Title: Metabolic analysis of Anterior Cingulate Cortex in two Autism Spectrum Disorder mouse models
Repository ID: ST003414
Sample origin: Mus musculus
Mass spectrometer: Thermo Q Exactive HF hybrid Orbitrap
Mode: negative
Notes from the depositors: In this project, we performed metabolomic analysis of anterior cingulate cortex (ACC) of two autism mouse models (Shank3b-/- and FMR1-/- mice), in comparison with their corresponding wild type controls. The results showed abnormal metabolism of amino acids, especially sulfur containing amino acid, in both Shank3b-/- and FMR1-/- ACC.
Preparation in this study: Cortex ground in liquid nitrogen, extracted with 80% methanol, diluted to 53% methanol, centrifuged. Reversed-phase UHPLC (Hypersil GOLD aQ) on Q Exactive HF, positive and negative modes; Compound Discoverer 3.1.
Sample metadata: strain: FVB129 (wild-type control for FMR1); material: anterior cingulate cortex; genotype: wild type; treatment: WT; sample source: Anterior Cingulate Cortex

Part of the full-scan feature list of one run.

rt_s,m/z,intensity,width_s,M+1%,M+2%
681,115.9247,2.2e5,8,-,-
681,116.9308,1.6e5,4,-,-
681,351.2184,1.0e5,4,-,-
681,115.9432,2.9e5,6,-,-
681,283.1923,1.6e5,10,-,-
682,255.1612,8.2e4,14,-,-
682,257.1764,2.6e5,6,17,-
683,215.1658,3.2e5,4,13,-
683,301.2028,8.5e4,8,-,-
683,232.9351,1.2e5,143,-,-
683,115.9161,1.5e5,8,-,-
684,329.2343,2.8e5,5,22,-
685,116.9348,9.8e4,4,-,-
686,259.1920,7.7e4,4,-,-
686,115.9252,2.0e5,8,-,-
686,236.0387,1.1e5,22,-,-
687,235.9089,8.7e4,8,-,-
687,115.9276,8.5e4,2,-,-
688,256.1924,1.3e5,3,-,-
688,115.9172,1.2e5,4,-,-
688,115.9163,1.4e5,10,-,-
689,115.8980,3.1e5,6,-,-
689,705.2995,1.3e5,4,-,-
689,333.2080,9.4e4,4,-,-
689,351.2184,1.8e5,3,-,-
690,315.1973,1.3e5,4,-,-
690,116.9323,1.5e5,3,-,-
691,116.9526,1.6e5,7,-,-
691,269.1764,1.1e5,6,-,-
691,258.0360,7.6e4,4,-,-
692,353.2341,3.4e5,3,20,-
692,236.0423,8.7e4,7,-,-
692,227.1659,2.1e5,5,-,-
692,235.9116,8.0e4,13,-,-
693,269.0859,2.8e5,3,16,-
693,279.1278,8.2e4,3,-,-
694,115.9162,1.4e5,6,-,-
694,311.1331,7.5e4,8,-,-
695,115.8988,3.1e5,9,-,-
695,116.9062,1.8e5,9,-,-
695,115.9172,1.1e5,4,-,-
696,115.9435,3.0e5,4,-,-
697,187.1344,3.8e5,4,14,-
698,234.8205,1.7e5,105,-,-
698,142.9286,8.3e4,8,-,-
698,115.8996,2.8e5,3,-,-
699,251.1658,3.1e5,4,19,-
699,215.1658,7.1e4,4,-,-
699,224.1662,1.4e5,4,-,-
700,115.9441,2.9e5,5,-,-
700,299.0271,1.7e5,4,-,-
700,287.2234,1.6e5,6,-,-
700,160.9438,8.1e4,13,-,-
700,236.0422,7.6e4,3,-,-
701,115.8992,2.8e5,3,-,-
701,155.1082,1.3e5,7,-,-
701,323.1542,1.2e5,4,-,-
701,115.9160,1.3e5,4,-,-
702,258.8652,1.5e5,105,-,-
702,199.1344,2.1e5,4,-,-
702,115.9165,1.4e5,5,-,-
702,115.8980,2.9e5,3,-,-
702,116.9065,1.7e5,6,-,-
703,370.0702,2.4e5,4,43,-
703,300.7853,9.8e4,87,-,-
703,116.9351,7.7e4,2,-,-
703,241.1451,3.1e5,20,16,-
703,115.9163,1.4e5,6,-,-
704,593.1316,2.7e5,4,35,-
704,160.9741,9.5e4,6,-,-
704,160.9006,7.4e4,2,-,-
705,115.8992,2.8e5,4,-,-
705,279.1278,9.4e4,4,-,-
705,200.8514,8.8e4,54,-,-
705,235.9073,8.5e4,15,-,-
705,377.2011,4.4e5,14,21,-
705,116.9325,1.4e5,5,-,-
705,116.9353,8.4e4,4,-,-
706,305.0826,1.2e5,6,-,-
706,791.3364,7.9e4,4,53,-
707,355.1592,9.3e4,6,-,-
707,339.2295,1.4e5,5,-,-
707,116.9053,1.7e5,5,-,-
709,445.1879,3.8e5,4,32,-
709,115.9162,1.5e5,6,-,-
709,116.9334,1.1e5,5,-,-
711,115.9431,2.8e5,7,-,-
712,201.1500,2.3e5,3,-,-
712,160.9747,7.5e4,2,-,-
712,235.9102,7.2e4,6,-,-
712,215.1657,8.0e4,4,-,-
713,351.2185,1.3e5,6,-,-
713,227.1659,1.1e5,10,-,-
714,220.1474,5.6e5,4,-,-
714,393.1021,2.9e5,3,26,-
714,115.9429,2.8e5,3,-,-
714,367.1803,1.1e5,4,-,-
715,116.9511,1.7e5,6,-,-
715,160.9721,9.9e4,23,-,-
715,251.1660,8.1e4,4,-,-
